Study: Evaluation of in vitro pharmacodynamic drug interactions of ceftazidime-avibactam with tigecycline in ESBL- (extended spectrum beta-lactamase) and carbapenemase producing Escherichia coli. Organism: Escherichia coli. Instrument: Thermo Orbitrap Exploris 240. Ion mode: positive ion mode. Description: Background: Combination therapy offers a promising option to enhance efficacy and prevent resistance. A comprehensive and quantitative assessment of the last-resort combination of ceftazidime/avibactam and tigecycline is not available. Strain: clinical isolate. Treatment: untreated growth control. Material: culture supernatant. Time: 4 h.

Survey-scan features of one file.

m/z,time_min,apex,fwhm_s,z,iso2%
209.1283,5.58,5.6e6,12,1,-
212.1391,5.58,1.5e6,12,1,-
575.3211,5.58,1.0e6,10,1,-
669.3595,5.58,1.0e6,6,1,-
588.3018,5.58,9.2e5,9,1,-
640.4015,5.58,9.0e5,10,1,-
215.1319,5.58,6.5e5,21,-,-
322.1757,5.58,5.6e5,12,-,-
226.1623,5.60,1.0e6,5,-,-
603.3491,5.60,5.1e5,9,-,-
444.2124,5.61,5.2e6,7,1,5
596.3391,5.61,1.8e6,13,1,9
295.1530,5.61,6.0e5,6,-,-
257.1466,5.63,9.0e5,18,-,-
133.1050,5.64,6.5e6,9,-,-
150.0581,5.64,3.3e6,7,-,-
589.3221,5.64,7.9e5,5,1,-
344.1925,5.66,7.9e5,7,-,-
521.2600,5.66,6.5e5,7,1,-
644.3311,5.66,5.2e5,7,-,-
70.0650,5.68,3.7e6,16,1,-
408.2125,5.68,6.1e5,11,1,-
118.1035,5.68,5.5e5,7,-,-
452.2498,5.71,2.7e6,7,1,-
488.3184,5.72,2.3e6,7,1,-
358.1605,5.72,1.0e6,8,1,-
120.0653,5.72,1.0e6,115,-,-
255.1582,5.72,9.2e5,9,-,-
454.2654,5.75,8.5e5,9,1,-
119.0831,5.75,7.5e5,17,-,-
227.1023,5.77,4.6e6,13,1,-
377.1849,5.77,2.2e6,8,1,-
70.0647,5.78,5.7e6,7,-,-
378.2019,5.78,2.9e6,31,-,-
205.0970,5.80,5.4e6,7,1,-
329.1491,5.80,1.4e6,11,1,-
216.1357,5.82,5.2e6,5,-,-
314.2182,5.82,4.5e6,9,1,-
237.1226,5.82,2.0e6,9,-,-
577.2971,5.82,1.5e6,9,1,-
370.1735,5.82,7.7e5,18,-,-
215.2226,5.82,5.2e5,7,-,-
546.3489,5.83,3.6e6,15,1,-
215.1475,5.83,3.1e6,9,-,-
215.1257,5.83,1.2e6,8,-,-
635.3960,5.83,4.9e5,6,-,-
431.2971,5.85,3.3e6,7,1,-
169.1333,5.85,1.5e6,8,-,-
140.0680,5.85,5.4e5,29,-,-
416.1578,5.85,5.1e5,6,-,-
216.1357,5.86,6.9e6,5,1,-
356.1578,5.86,2.7e6,6,1,-
340.1838,5.86,1.4e6,7,-,-
131.1177,5.86,1.3e6,28,-,-
253.0946,5.86,9.8e5,6,-,-
592.3330,5.86,9.1e5,9,-,-
320.1635,5.86,6.7e5,9,-,-
403.2545,5.86,5.6e5,10,-,-
390.2342,5.86,5.0e5,8,-,-
70.0637,5.88,4.3e6,7,-,-
588.3592,5.88,2.2e6,7,1,-
441.2339,5.88,2.1e6,16,1,-
76.0755,5.88,1.6e6,5,-,-
237.1233,5.88,1.2e6,5,-,-
228.4166,5.88,7.6e5,9,-,-
374.2281,5.89,4.0e6,7,1,-
182.0810,5.89,1.4e6,10,1,-
447.2232,5.89,1.1e6,7,1,-
603.3703,5.89,1.0e6,7,1,-
215.1552,5.89,6.5e5,10,-,-
92.1101,5.89,4.9e5,19,-,-
133.0315,5.91,6.0e6,4,-,-
141.0656,5.91,2.4e6,7,-,-
348.2026,5.91,1.2e6,7,1,-
215.0975,5.91,1.0e6,7,-,-
435.1999,5.91,6.2e5,9,-,-
354.1995,5.91,5.0e5,15,-,-
500.3073,5.92,2.3e6,8,1,-
288.1913,5.92,1.5e6,7,1,-
502.3229,5.92,1.4e6,7,1,-
566.3162,5.92,1.4e6,6,1,-
136.0755,5.92,9.0e5,6,-,-
324.1316,5.92,8.7e5,6,-,-
308.1576,5.92,7.3e5,7,-,-
352.1862,5.92,6.8e5,7,-,-
574.3436,5.94,1.8e6,8,1,-
144.1017,5.94,1.2e6,9,-,-
617.3856,5.94,9.3e5,6,1,-
273.1554,5.94,9.2e5,17,-,-
427.2546,5.94,6.9e5,6,-,-
512.2705,5.94,6.3e5,6,-,-
488.3072,5.95,3.4e6,6,1,-
152.0539,5.95,3.2e6,5,-,-
274.1758,5.95,2.5e6,6,1,-
495.2808,5.95,1.9e6,6,1,-
611.3751,5.95,1.1e6,11,1,-
559.3440,5.95,8.2e5,5,-,-
61.0105,5.95,8.1e5,4,-,-
312.1315,5.95,6.0e5,6,-,-
173.1282,5.97,3.4e6,14,-,-
397.2441,5.97,2.7e6,13,-,-
302.1495,5.97,1.6e6,6,-,-
630.3156,5.97,8.6e5,6,1,-
217.0969,5.97,6.1e5,7,-,-
213.1596,5.97,5.3e5,13,-,-
114.0912,5.97,5.2e5,9,-,-
76.0755,5.99,3.6e6,7,-,-
131.1177,5.99,3.2e6,9,-,-
472.2843,5.99,1.4e6,20,1,-
129.1020,5.99,1.1e6,14,-,-
623.3420,5.99,5.7e5,5,-,-
357.2128,6.00,5.1e6,6,1,-
61.0105,6.00,1.5e6,3,-,-
344.1448,6.00,8.8e5,7,-,-
395.1686,6.00,6.5e5,9,-,-
379.1949,6.00,5.2e5,11,-,-
578.3208,6.02,2.9e6,6,1,-
471.2920,6.02,1.8e6,6,-,-
543.3127,6.02,1.8e6,8,1,-
248.1075,6.02,1.4e6,6,-,-
681.3836,6.02,8.0e5,7,-,-
603.3157,6.02,7.6e5,6,1,-
61.7781,6.02,6.4e5,5,-,-
706.3790,6.02,5.6e5,7,1,-
72.0794,6.02,5.3e5,16,-,-
699.3400,6.03,6.5e6,6,1,10
173.1282,6.03,6.5e6,6,1,-
248.1104,6.03,1.4e6,6,-,-
355.1608,6.03,9.0e5,7,-,-
737.2961,6.03,8.6e5,7,-,-
643.3472,6.03,8.1e5,9,1,-
601.2636,6.03,5.2e5,6,-,-
721.3220,6.05,3.0e6,6,1,-
511.2867,6.05,2.6e6,11,1,-
150.0539,6.05,1.8e6,7,-,-
358.1604,6.05,1.5e6,7,1,-
376.1531,6.05,6.0e5,9,-,-
74.0598,6.05,5.8e5,9,-,-
628.3000,6.06,8.9e5,9,1,-
552.2511,6.08,5.8e6,6,1,8
372.1558,6.08,5.4e6,9,1,-
655.3140,6.08,2.7e6,6,1,-
532.2791,6.08,2.1e6,7,1,10
677.2959,6.08,1.9e6,6,1,-
150.0615,6.08,1.7e6,14,-,-
87.0261,6.08,1.1e6,12,-,-
152.0623,6.08,1.1e6,13,-,-
157.0969,6.08,8.9e5,18,-,-
150.0522,6.08,6.8e5,13,-,-
228.4173,6.08,6.5e5,13,-,-
150.0327,6.08,6.4e5,13,-,-
693.2699,6.08,5.6e5,5,-,-
606.3153,6.08,5.4e5,9,-,-
158.0677,6.08,5.0e5,12,-,-
224.1390,6.08,4.9e5,13,-,-
471.2807,6.09,5.0e6,21,-,-
520.2791,6.09,4.6e6,6,1,-
344.1036,6.09,4.6e6,6,1,-
378.2018,6.09,3.7e6,8,1,-
328.1295,6.09,2.4e6,5,1,-
575.3210,6.09,2.0e6,7,1,-
531.2949,6.09,1.1e6,5,-,-
611.2879,6.09,9.9e5,5,-,-
74.0599,6.09,7.2e5,12,-,-
633.2699,6.09,6.8e5,4,-,-
416.1575,6.09,6.1e5,6,-,-
533.2687,6.09,6.0e5,11,1,-
401.1845,6.09,5.5e5,6,-,-
673.2976,6.09,5.1e5,6,-,-
445.2651,6.09,5.1e5,7,-,-
591.3158,6.11,6.3e6,5,1,-
102.0548,6.11,4.3e6,13,1,-
61.0105,6.11,3.0e6,6,-,-
657.3236,6.11,1.7e6,5,1,-
286.1838,6.11,1.1e6,7,-,-
519.2550,6.11,1.0e6,8,-,-
330.2018,6.12,4.3e6,6,1,-
151.0574,6.12,2.5e6,12,-,-
138.0483,6.12,1.8e6,10,-,-
138.0547,6.12,1.4e6,11,-,-
613.2976,6.12,1.3e6,5,1,-
251.1135,6.12,1.3e6,8,1,-
667.3766,6.12,1.2e6,9,1,-
400.1861,6.12,1.2e6,6,-,-
663.3698,6.12,1.1e6,5,1,-
151.0551,6.12,1.0e6,10,-,-
320.1964,6.12,1.0e6,7,-,-
316.1974,6.12,9.5e5,7,1,-
481.2050,6.12,9.5e5,8,-,-
109.0631,6.12,8.5e5,11,-,-
505.2760,6.12,6.8e5,5,-,-
527.1926,6.12,6.1e5,12,-,-
672.3909,6.12,5.1e5,6,-,-
134.0309,6.12,5.0e5,13,-,-
541.2371,6.12,4.9e5,5,-,-
549.2423,6.12,4.9e5,6,-,-
407.2649,6.12,4.9e5,12,-,-
308.1576,6.14,5.5e6,7,1,-
470.2966,6.14,3.0e6,8,1,-
211.1438,6.14,3.0e6,6,1,-
